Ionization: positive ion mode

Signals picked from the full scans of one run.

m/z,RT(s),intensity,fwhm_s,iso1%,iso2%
649.649,901,1.7e1,4,-,-
154.973,901,1.7e1,4,-,-
631.611,901,1.7e1,5,-,-
603.572,901,2.1e1,8,-,-
178.995,901,1.6e1,4,-,-
677.693,901,1.5e1,5,-,-
101.964,901,1.4e1,6,-,-
167.987,901,1.3e1,2,-,-
243.883,902,7.5e1,6,-,-
138.978,902,3.8e1,4,-,-
605.584,902,2.4e1,4,-,-
609.608,902,2.2e1,4,-,-
469.461,902,2.2e1,6,-,-
567.558,902,2.2e1,5,-,-
453.785,902,2.1e1,3,-,-
137.965,902,2.0e1,11,-,-
659.638,902,1.9e1,4,-,-
702.689,902,1.5e1,5,-,-
496.482,902,6.0e1,6,-,-
480.450,902,4.2e1,3,40,-
647.623,902,2.4e1,5,-,-
506.467,903,3.9e1,3,-,-
664.661,903,3.7e1,6,-,-
549.523,903,3.3e1,4,-,-
117.963,903,2.5e1,4,-,-
466.258,903,2.4e1,4,-,-
653.662,903,1.6e1,4,-,-
682.620,903,1.5e1,4,-,-
494.476,903,5.7e1,16,-,-
618.598,903,4.8e1,10,-,-
600.558,903,2.4e1,4,-,-
686.654,903,2.1e1,6,-,-
555.574,903,1.8e1,4,-,-
102.509,903,1.4e1,6,-,-
608.609,904,5.4e1,4,-,-
561.512,904,3.0e1,9,-,-
551.541,904,2.9e1,10,-,-
674.670,904,2.6e1,7,-,-
617.582,904,2.2e1,7,-,-
156.995,904,1.4e1,5,-,-
178.990,904,1.4e1,6,-,-
673.660,904,1.3e1,7,-,-
554.560,904,5.6e1,6,-,-
532.487,904,4.9e1,13,-,-
518.471,904,3.4e1,12,-,-
146.977,904,2.9e1,7,-,-
672.646,904,2.7e1,4,-,-
521.486,904,2.7e1,5,-,-
659.617,904,2.2e1,4,-,-
700.677,904,1.7e1,6,-,-
627.158,904,1.4e1,5,-,-
243.887,905,6.9e1,24,-,-
496.493,905,5.5e1,5,-,-
539.204,905,4.4e1,4,-,-
602.565,905,4.2e1,5,-,-
596.607,905,3.9e1,5,-,-
110.017,905,3.6e1,11,-,-
284.911,905,3.5e1,10,-,-
605.571,905,2.6e1,6,-,-
448.260,905,2.2e1,3,-,-
440.428,905,1.4e1,6,-,-
223.989,905,7.7e1,21,-,-
606.592,905,6.4e1,17,-,-
604.584,905,5.4e1,8,-,-
577.550,905,3.8e1,3,-,-
541.201,905,3.3e1,4,-,-
544.486,905,2.8e1,5,-,-
579.569,905,2.8e1,2,-,-
586.524,905,2.6e1,5,-,-
498.498,906,4.5e1,7,-,-
646.625,906,4.2e1,8,-,-
541.195,906,3.9e1,6,-,-
558.493,906,3.0e1,3,-,-
688.669,906,2.3e1,6,-,-
241.890,906,2.1e1,5,-,-
490.436,906,1.9e1,4,-,-
483.477,906,1.6e1,4,-,-
540.553,906,5.3e1,6,-,-
650.652,906,5.0e1,6,-,-
574.540,906,5.0e1,3,-,-
674.650,906,3.1e1,6,-,-
689.652,906,1.8e1,4,-,-
716.690,906,1.5e1,6,-,-
105.955,906,1.5e1,5,-,-
560.521,907,5.6e1,10,-,-
492.459,907,4.2e1,13,-,-
558.506,907,3.6e1,9,-,-
525.514,907,3.5e1,9,-,-
593.582,907,3.2e1,5,-,-
527.239,907,3.2e1,4,-,-
581.584,907,3.0e1,6,-,-
478.443,907,2.8e1,9,-,-
167.985,907,1.9e1,5,-,-
529.241,907,1.7e1,4,-,-
582.601,907,4.6e1,6,-,-
616.581,907,4.2e1,3,-,-
470.472,907,3.8e1,17,-,-
313.907,907,2.6e1,9,-,-
534.502,908,6.1e1,7,-,-
636.639,908,5.4e1,8,-,-
